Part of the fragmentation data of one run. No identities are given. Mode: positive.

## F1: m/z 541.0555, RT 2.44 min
ProductMz  Intensity
539.167  4
480.238  4
479.253  8
479.105  3
359.152  4
337.121  3
284.158  4
283.151  40
282.141  4
281.136  11
273.030  12
272.036  10
271.031  100
269.173  3
268.163  3
268.088  4
265.144  5
243.094  3
223.089  4
181.048  6
163.069  3
156.008  23

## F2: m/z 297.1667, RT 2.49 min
ProductMz  Intensity
297.167  100
295.152  19
295.123  6
278.148  4
249.048  4
248.076  5
241.120  4
238.058  5
232.046  5
228.999  4
216.120  6
210.121  5
205.128  4
197.075  4
193.109  4
163.113  9
155.095  4
146.055  6
142.081  4
137.053  4
127.161  4
123.097  4

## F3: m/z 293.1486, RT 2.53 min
ProductMz  Intensity
293.150  100
291.124  8
277.109  5
275.141  12
274.170  5
248.172  7
239.088  4
235.098  6
233.104  4
233.056  6
231.059  4
217.149  6
205.080  5
181.067  5
179.112  4
172.037  5
171.105  7
151.045  4
131.030  4
119.084  5
118.889  5
99.037  6

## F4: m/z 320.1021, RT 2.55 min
ProductMz  Intensity
320.102  63
318.131  55
303.163  48
302.104  64
296.095  50
283.190  58
274.202  50
273.085  55
266.175  47
265.152  47
249.064  59
247.026  100
223.098  81
223.060  47
221.102  45
195.058  64
168.093  52
162.963  45
150.126  50
135.053  58
134.994  52
123.040  73

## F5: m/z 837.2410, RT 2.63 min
ProductMz  Intensity
288.019  4
287.017  36
286.024  13
285.020  100
267.123  6
250.114  2
249.110  8
156.009  14

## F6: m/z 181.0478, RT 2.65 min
ProductMz  Intensity
181.048  100
170.056  3
169.080  3
165.125  3
159.961  3
157.966  3
155.970  3
149.052  3
148.048  4
145.064  2
139.111  3
138.034  2
137.054  9
135.089  2
130.965  3
126.027  2
125.020  3
110.033  4
107.082  2
105.043  2
90.945  3
85.017  3

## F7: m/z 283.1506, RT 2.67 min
ProductMz  Intensity
283.149  100
281.140  12
279.054  10
265.140  25
253.126  7
252.079  12
247.153  9
225.109  25
183.099  8
168.076  7
165.087  7
158.994  8
156.009  61
155.105  8
141.049  8
127.045  8
124.041  15
123.073  8
123.036  55
112.082  10
101.048  6
95.055  7

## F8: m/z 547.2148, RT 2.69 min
ProductMz  Intensity
547.218  100
545.246  8
545.196  35
503.247  7
453.186  7
382.948  10
342.061  7
339.117  10
338.113  21
337.104  75
328.194  7
321.129  10
317.154  7
307.151  44
293.137  10
265.107  7
253.152  7
233.080  22
227.136  8
167.068  8
151.036  13
143.103  11

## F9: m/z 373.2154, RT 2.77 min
ProductMz  Intensity
373.212  4
212.173  13
211.168  100
194.160  8
193.157  32
192.144  3
191.135  5
175.148  20
166.087  3
153.124  3
151.150  3
149.130  4
149.056  4
137.091  12
136.119  3
135.114  21
133.083  9
121.097  4
119.082  12
109.097  11
89.054  4
85.022  3

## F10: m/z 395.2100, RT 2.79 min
ProductMz  Intensity
393.189  72
377.219  18
361.211  14
343.191  13
319.159  14
263.080  31
254.145  24
245.061  14
221.135  29
217.112  18
211.090  42
210.122  20
209.072  14
188.103  37
177.113  67
166.089  93
155.102  22
153.086  20
144.075  45
133.082  100
89.055  67
85.060  14

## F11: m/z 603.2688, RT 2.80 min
ProductMz  Intensity
433.175  4
417.166  4
416.167  20
415.164  100
263.078  10
245.069  10
227.058  6

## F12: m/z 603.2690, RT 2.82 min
ProductMz  Intensity
433.175  4
417.171  4
416.169  20
415.165  100
337.104  3
291.115  3
263.079  13
245.070  11
227.059  2

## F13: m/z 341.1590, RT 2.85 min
ProductMz  Intensity
341.159  46
339.212  5
339.178  29
339.143  11
339.107  24
323.151  5
305.133  9
267.157  14
263.127  8
245.120  6
228.162  7
227.104  6
203.109  6
181.046  11
171.064  8
170.055  100
169.047  92
163.073  16
149.093  8
141.053  6
123.040  6
95.044  5

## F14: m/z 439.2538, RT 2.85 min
ProductMz  Intensity
439.257  60
437.248  54
437.211  48
353.186  10
331.171  12
287.142  11
276.154  10
265.139  10
254.146  14
243.158  12
232.128  31
221.121  11
217.102  12
210.114  16
188.102  25
177.109  31
175.108  13
166.088  17
151.072  11
144.074  47
133.085  100
89.055  89

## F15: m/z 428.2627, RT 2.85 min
ProductMz  Intensity
426.257  16
426.216  20
425.788  12
384.726  9
373.241  11
353.212  9
281.084  10
248.154  10
199.125  14
184.072  10
177.109  51
168.104  13
164.096  12
155.097  33
146.090  12
133.083  100
124.076  30
123.077  11
102.064  27
99.038  12
89.054  73
80.048  15

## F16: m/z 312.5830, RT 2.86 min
ProductMz  Intensity
295.149  6
275.166  5
260.133  5
259.181  4
241.986  4
227.948  5
219.134  6
211.073  11
209.110  4
191.103  6
188.150  4
182.056  5
181.046  16
178.161  4
169.085  7
153.051  4
149.056  100
145.104  8
133.101  5
105.029  9
99.038  5
86.097  5

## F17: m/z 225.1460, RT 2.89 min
ProductMz  Intensity
225.145  100
212.987  5
209.151  9
208.138  5
207.137  48
204.082  5
191.186  8
190.129  5
189.121  6
183.143  4
165.142  6
163.062  4
154.091  4
149.094  10
139.108  4
137.092  18
133.063  5
131.082  5
127.073  7
105.032  4
99.039  9
83.078  5

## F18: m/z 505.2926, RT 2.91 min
ProductMz  Intensity
505.294  10
503.235  7
502.762  9
494.309  7
293.143  9
276.156  11
265.161  10
254.142  9
233.073  8
232.133  23
221.137  23
210.118  43
207.062  9
188.102  41
177.110  40
166.089  65
155.098  12
144.073  52
133.082  100
124.076  7
117.090  8
89.054  88

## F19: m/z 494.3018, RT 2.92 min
ProductMz  Intensity
492.273  11
492.209  9
491.267  16
295.083  14
283.148  24
281.140  13
221.136  19
199.123  22
185.079  16
178.112  8
177.110  74
169.047  18
155.096  32
151.036  62
134.089  11
133.083  100
131.065  9
124.078  18
102.062  25
89.055  57
87.040  8
80.048  18

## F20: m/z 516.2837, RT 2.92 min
ProductMz  Intensity
516.284  100
514.280  2
513.784  5
513.278  6
505.297  3
307.150  5
233.076  3
212.173  3
211.168  28
209.149  3
193.157  7
191.140  7
175.147  5
166.083  3
145.046  2
144.075  4
135.116  4
127.035  5
121.098  2
119.082  2
107.082  2
89.054  4

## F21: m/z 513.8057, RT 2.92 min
ProductMz  Intensity
512.262  11
511.286  15
505.295  16
307.156  28
307.108  17
305.139  25
233.079  34
211.168  100
210.116  21
209.151  14
193.156  41
192.143  11
191.139  21
188.101  17
177.108  22
175.151  15
166.090  35
163.059  11
135.113  17
133.084  15
127.036  11
89.054  23

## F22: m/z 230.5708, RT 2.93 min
ProductMz  Intensity
226.069  3
225.064  14
219.052  3
216.025  4
215.022  49
212.105  3
207.053  18
206.875  3
198.013  4
197.010  47
181.036  10
179.000  26
167.023  2
163.025  19
160.988  21
150.059  14
149.057  28
145.012  8
106.033  11
105.029  100
81.029  3

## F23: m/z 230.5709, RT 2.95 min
ProductMz  Intensity
225.064  20
223.036  3
216.025  6
215.021  30
214.995  3
207.052  19
198.013  2
197.011  49
181.036  15
179.001  30
163.026  19
160.990  13
151.061  2
150.060  12
149.057  29
145.013  10
118.994  3
107.081  3
106.032  11
105.029  100

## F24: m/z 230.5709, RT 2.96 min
ProductMz  Intensity
225.064  9
215.019  52
211.157  4
207.152  4
207.054  5
202.013  3
197.010  26
195.049  4
182.991  3
181.036  11
180.002  6
178.999  18
171.102  3
163.024  22
160.987  17
150.059  11
149.057  17
133.098  6
129.071  3
106.033  9
105.029  100
97.096  4

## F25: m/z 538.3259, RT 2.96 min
ProductMz  Intensity
536.295  11
535.307  24
527.307  22
477.268  11
365.142  13
347.088  11
265.163  12
243.152  32
233.078  13
230.068  49
221.135  27
210.111  14
199.126  15
178.113  17
177.111  65
166.089  11
155.099  21
133.082  100
124.081  15
102.065  19
89.054  51
80.049  26

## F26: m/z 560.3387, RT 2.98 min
ProductMz  Intensity
557.807  10
352.183  13
351.209  22
351.174  35
349.195  13
349.158  24
337.104  21
283.174  12
265.171  9
233.074  21
221.136  30
199.122  39
177.110  100
164.099  10
155.096  42
146.092  22
134.079  10
133.083  93
124.078  19
102.062  14
89.054  65
87.039  15

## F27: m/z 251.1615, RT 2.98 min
ProductMz  Intensity
251.159  100
247.085  5
233.146  5
233.112  7
233.083  8
229.075  6
214.092  11
211.030  6
208.026  6
191.067  5
188.143  5
180.072  7
173.096  8
171.047  6
162.095  7
158.033  9
152.980  5
136.119  6
127.068  7
125.090  5
123.075  8
119.017  7

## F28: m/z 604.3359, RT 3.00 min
ProductMz  Intensity
604.335  100
602.354  10
601.860  8
601.322  7
593.853  5
593.347  3
365.136  3
337.104  3
335.180  2
329.202  3
265.171  2
243.146  2
232.128  3
221.137  4
210.116  4
188.104  3
177.109  4
166.087  5
144.074  4
133.082  8
131.084  2
89.053  4

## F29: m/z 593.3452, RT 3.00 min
ProductMz  Intensity
591.290  29
590.299  23
415.258  19
380.207  19
351.208  19
338.107  22
337.102  68
335.186  41
277.108  24
249.150  23
243.158  23
232.128  19
229.134  19
210.113  20
199.126  22
188.103  57
177.113  57
166.088  50
144.075  36
133.081  100
89.054  56
87.039  17

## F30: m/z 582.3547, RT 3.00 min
ProductMz  Intensity
580.331  17
579.323  32
579.276  12
338.108  10
337.107  30
323.144  10
297.153  10
281.177  9
268.077  23
267.157  30
265.164  25
243.150  19
221.137  54
177.110  50
175.098  13
155.096  24
134.085  10
133.083  100
122.068  9
102.063  10
89.054  43
87.038  14

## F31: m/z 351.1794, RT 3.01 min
ProductMz  Intensity
351.181  100
349.195  26
349.163  33
349.118  4
335.190  3
333.206  5
330.130  4
294.137  4
293.137  24
279.158  4
278.105  4
277.094  6
271.163  3
254.113  3
246.084  3
236.094  8
235.094  26
215.102  3
185.079  3
177.087  3
167.036  3
119.084  4

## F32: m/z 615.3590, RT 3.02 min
ProductMz  Intensity
613.349  65
613.230  38
612.337  62
417.152  32
387.143  30
355.175  22
351.216  21
337.098  26
335.181  27
305.146  26
277.103  43
254.141  26
232.126  22
221.137  48
210.113  41
188.106  26
177.107  22
167.103  21
166.091  41
144.074  31
133.084  100
89.054  58

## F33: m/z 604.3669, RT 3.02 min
ProductMz  Intensity
601.322  39
365.146  51
351.176  39
338.089  31
337.108  59
323.191  32
306.146  44
294.178  25
289.138  34
277.100  52
221.130  27
188.094  32
177.111  54
166.107  25
155.101  35
144.073  29
134.086  48
133.081  100
131.063  26
124.076  39
89.055  95
87.038  43

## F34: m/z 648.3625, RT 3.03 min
ProductMz  Intensity
648.361  100
646.375  6
645.880  14
645.352  5
645.229  3
637.877  5
578.616  3
365.195  4
365.135  3
363.180  3
338.109  11
337.106  49
335.185  4
333.171  4
333.136  3
323.191  3
305.130  4
263.132  3
221.119  3
143.104  3
133.082  5
89.053  3

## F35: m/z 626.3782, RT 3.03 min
ProductMz  Intensity
624.372  3
624.036  27
623.337  3
623.032  100
622.027  10
541.003  4
476.987  3
424.259  3
367.209  3
351.209  3
311.150  4
309.160  3
265.163  4
243.152  4
221.140  4
199.129  3
177.112  8
134.086  3
133.083  10
131.066  3
124.079  3
89.054  8

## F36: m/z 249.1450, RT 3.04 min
ProductMz  Intensity
249.147  100
245.069  6
234.115  6
233.082  5
233.044  6
232.068  9
215.226  8
206.148  7
204.079  17
200.086  10
197.012  13
179.063  8
136.989  8
129.048  22
119.084  7
107.079  6
105.067  7
101.054  5
99.039  6

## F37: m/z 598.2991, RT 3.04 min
ProductMz  Intensity
598.299  100
596.352  8
595.343  16
533.332  1
447.134  1
415.235  3
383.226  1
349.181  1
337.103  7
337.059  2
308.172  3
307.209  1
307.168  5
283.169  3
281.136  2
272.030  1
243.156  1
209.082  3
187.114  2
185.074  5
184.072  56
133.045  3

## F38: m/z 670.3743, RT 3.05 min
ProductMz  Intensity
670.372  100
668.404  8
668.273  6
667.884  14
667.368  12
465.219  4
354.157  4
339.168  4
334.203  4
239.178  3
231.093  4
221.143  4
221.120  6
188.104  4
181.047  5
177.112  4
167.105  4
166.089  6
163.073  4
157.091  4
144.072  4
133.083  7

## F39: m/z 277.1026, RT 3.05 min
ProductMz  Intensity
277.105  100
275.087  5
266.120  5
260.126  7
259.099  6
246.105  6
241.143  3
238.118  5
233.066  4
230.159  4
225.978  5
216.037  4
203.041  4
187.108  3
182.076  5
167.993  4
153.085  3
143.106  8
142.160  4
123.075  4
111.080  4
107.075  6

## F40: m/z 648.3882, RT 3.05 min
ProductMz  Intensity
460.217  8
439.203  6
413.208  5
407.197  6
359.161  8
351.220  6
349.199  10
343.177  6
338.108  13
337.198  6
337.105  100
335.187  12
322.400  6
243.148  6
219.145  6
199.123  7
177.111  18
155.099  8
153.087  7
149.054  9
133.082  17
89.054  16

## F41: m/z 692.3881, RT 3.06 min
ProductMz  Intensity
692.392  100
690.410  16
689.909  14
689.438  4
681.389  4
385.195  4
381.219  4
375.178  3
353.209  3
351.214  4
349.200  4
345.164  4
333.170  4
291.154  4
267.162  4
227.147  3
221.112  5
188.102  8
133.099  8
133.082  4
97.059  4
89.056  4

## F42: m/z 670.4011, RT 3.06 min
ProductMz  Intensity
668.405  23
668.358  22
667.899  44
667.356  50
599.938  19
465.246  20
449.130  23
373.219  17
367.207  19
365.193  17
357.121  16
227.140  19
221.138  58
205.122  24
188.104  19
181.123  18
178.109  21
177.112  44
177.091  57
137.059  20
133.084  100
89.054  47

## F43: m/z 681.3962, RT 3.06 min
ProductMz  Intensity
679.354  29
678.362  41
423.947  18
391.256  15
367.214  25
366.143  59
365.196  18
365.135  100
351.214  19
338.104  22
337.107  83
335.178  18
311.211  15
295.159  17
276.157  29
201.117  15
177.114  18
166.087  16
144.077  15
137.054  21
133.082  62
89.057  19

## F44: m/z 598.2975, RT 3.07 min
ProductMz  Intensity
598.299  96
596.350  54
596.256  11
595.343  65
595.180  14
435.246  10
435.147  12
393.186  9
369.211  10
339.124  9
337.097  12
325.203  9
321.120  11
295.152  12
281.174  11
271.087  9
184.071  100
167.104  10
167.069  18
149.058  9
133.087  9
119.080  10

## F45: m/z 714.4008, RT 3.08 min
ProductMz  Intensity
714.401  100
712.427  10
711.932  15
711.392  8
703.430  6
632.772  4
578.762  5
570.380  4
521.321  5
482.132  5
460.160  4
413.179  5
405.115  5
289.181  6
203.099  4
193.122  4
188.103  6
166.089  5
139.074  5
133.082  10
95.046  5
81.029  5

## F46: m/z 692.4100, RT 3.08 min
ProductMz  Intensity
689.912  55
381.190  44
380.216  31
379.212  54
367.209  37
351.220  52
349.169  34
337.205  44
335.179  54
309.165  42
265.161  33
245.157  52
221.134  51
221.117  44
177.113  56
155.098  55
139.074  44
133.082  100
107.081  32
102.062  33
89.055  67
83.043  43

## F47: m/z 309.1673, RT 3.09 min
ProductMz  Intensity
309.167  100
307.190  13
307.148  10
293.215  4
291.201  6
291.143  3
249.143  3
245.043  2
231.107  2
220.082  2
209.112  4
197.135  2
196.053  2
194.120  3
183.114  2
177.074  3
165.051  2
155.104  2
147.077  4
140.113  3
140.036  2
85.063  2

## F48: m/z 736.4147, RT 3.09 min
ProductMz  Intensity
736.412  100
734.434  18
733.934  21
733.403  14
725.921  8
595.383  5
573.338  8
423.244  6
423.199  9
409.238  7
407.242  6
407.205  8
371.148  6
349.208  5
345.209  5
293.171  6
271.162  8
265.131  6
230.118  5
221.137  7
125.088  6
81.028  5

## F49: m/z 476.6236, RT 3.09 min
ProductMz  Intensity
474.249  34
461.242  25
457.208  15
456.105  16
320.164  24
267.153  21
265.140  40
261.102  28
249.143  18
221.140  17
212.033  16
199.124  38
177.110  100
171.097  19
166.087  26
165.084  19
146.091  25
133.081  80
124.076  62
102.062  34
89.055  59
80.049  38

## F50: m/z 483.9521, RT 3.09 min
ProductMz  Intensity
482.265  48
482.228  48
481.926  37
481.243  100
467.175  24
465.255  23
447.238  23
441.152  94
305.140  27
283.173  27
267.159  23
260.102  24
249.135  32
233.085  26
232.128  29
188.098  32
177.110  36
166.086  25
144.076  58
143.104  24
133.082  68
89.053  57

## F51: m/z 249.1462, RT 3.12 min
ProductMz  Intensity
249.145  100
247.074  4
233.117  4
232.097  3
231.129  4
227.108  9
220.105  4
209.033  3
207.104  5
205.152  5
204.144  3
198.036  6
197.073  4
193.066  6
178.054  3
176.092  4
163.073  8
160.990  6
153.093  3
138.131  3
109.059  6
98.970  4

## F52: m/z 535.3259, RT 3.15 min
ProductMz  Intensity
533.312  76
533.270  55
421.174  18
414.096  18
338.141  22
337.108  27
310.173  18
307.149  38
254.135  23
251.162  17
251.124  22
233.079  17
221.114  22
177.109  40
155.093  43
139.034  20
137.056  18
133.082  100
125.092  18
124.081  24
117.085  23
89.055  76

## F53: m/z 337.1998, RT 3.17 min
ProductMz  Intensity
337.198  100
335.223  4
335.184  24
335.137  5
321.201  3
320.171  4
319.234  2
317.174  3
303.202  3
291.192  2
251.028  2
233.047  3
219.138  2
203.075  3
199.113  3
191.073  2
169.032  2
143.104  2
123.077  4
123.041  2
101.057  2
95.079  2

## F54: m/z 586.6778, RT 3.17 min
ProductMz  Intensity
584.982  52
584.650  65
583.390  99
583.313  36
558.016  34
359.147  71
337.101  34
323.119  34
283.166  37
232.127  37
210.117  47
199.129  46
177.108  61
166.089  46
155.100  50
146.094  35
145.042  35
144.073  53
133.081  48
127.038  100
124.078  45
89.054  39

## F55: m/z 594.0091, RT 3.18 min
ProductMz  Intensity
592.323  29
591.315  54
547.199  20
479.264  22
365.131  54
337.109  30
243.156  30
236.128  20
221.138  83
199.123  52
188.103  16
177.111  99
166.089  54
155.098  72
152.057  19
146.091  41
133.083  100
131.067  35
124.077  48
102.063  63
89.055  86
87.035  21

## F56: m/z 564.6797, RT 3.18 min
ProductMz  Intensity
562.347  21
562.303  36
561.270  30
547.293  28
493.117  22
447.231  24
405.263  22
365.135  29
338.107  25
337.106  88
249.144  44
233.077  51
223.129  22
217.167  27
210.122  27
199.127  22
177.106  27
176.116  22
166.091  29
133.083  100
102.064  27
89.054  94

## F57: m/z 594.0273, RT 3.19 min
ProductMz  Intensity
592.337  32
591.306  81
591.244  27
477.242  24
417.196  25
417.150  64
365.136  25
337.106  32
293.176  23
221.137  85
191.069  68
184.071  40
177.107  32
166.084  25
155.097  43
146.093  34
143.103  23
133.083  100
124.077  78
117.085  23
102.065  23
89.056  44

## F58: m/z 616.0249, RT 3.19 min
ProductMz  Intensity
614.386  23
614.332  50
613.346  21
558.009  26
540.007  33
337.108  58
335.185  21
319.222  24
309.190  20
287.179  35
276.150  25
251.157  23
243.150  25
221.137  25
219.142  19
210.115  22
188.100  22
177.113  100
166.088  35
133.083  85
102.064  41
89.057  50

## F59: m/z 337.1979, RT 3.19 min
ProductMz  Intensity
337.200  100
335.185  47
334.795  3
327.052  3
321.096  5
319.183  5
318.123  3
307.092  3
297.159  3
277.138  4
248.137  3
233.076  3
222.099  3
209.157  3
195.103  4
192.072  3
149.128  3
149.055  4
143.106  4
125.094  3
124.120  3
115.106  3

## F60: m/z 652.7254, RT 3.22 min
ProductMz  Intensity
650.355  4
649.360  4
649.324  5
649.302  3
371.181  4
351.186  4
338.107  15
337.159  5
337.105  100
335.184  10
265.171  3
221.136  9
199.122  6
195.109  5
188.101  5
178.110  3
177.111  15
144.074  4
133.084  14
124.077  8
102.064  5
89.052  5

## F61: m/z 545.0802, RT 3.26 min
ProductMz  Intensity
543.295  12
338.110  12
337.106  100
335.183  24
283.176  18
254.140  8
233.082  16
221.138  20
199.122  13
178.117  8
177.111  38
168.108  11
164.104  12
155.098  31
146.091  10
134.086  9
133.084  90
124.079  42
111.070  9
102.064  23
89.055  43
80.049  13

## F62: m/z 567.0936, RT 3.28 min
ProductMz  Intensity
565.560  21
565.364  100
565.296  46
565.204  23
564.361  24
564.309  15
549.347  15
355.118  19
337.105  45
232.128  16
221.135  25
199.125  26
190.118  22
177.111  67
155.097  56
146.092  49
134.087  16
133.083  94
124.077  37
102.064  51
89.054  52
80.050  15

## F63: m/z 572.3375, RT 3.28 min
ProductMz  Intensity
570.320  33
569.328  33
569.265  15
365.135  33
265.156  15
254.162  15
254.134  15
253.106  17
232.127  31
228.141  14
221.138  23
188.102  18
177.110  82
166.090  25
155.099  33
146.093  35
133.082  100
131.059  15
124.078  22
102.064  24
89.054  66
80.051  22

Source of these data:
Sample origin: Homo sapiens
Mass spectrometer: maXis
Run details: clinical group: healthy; material: skin
Data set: DrugMetabolism
Keywords: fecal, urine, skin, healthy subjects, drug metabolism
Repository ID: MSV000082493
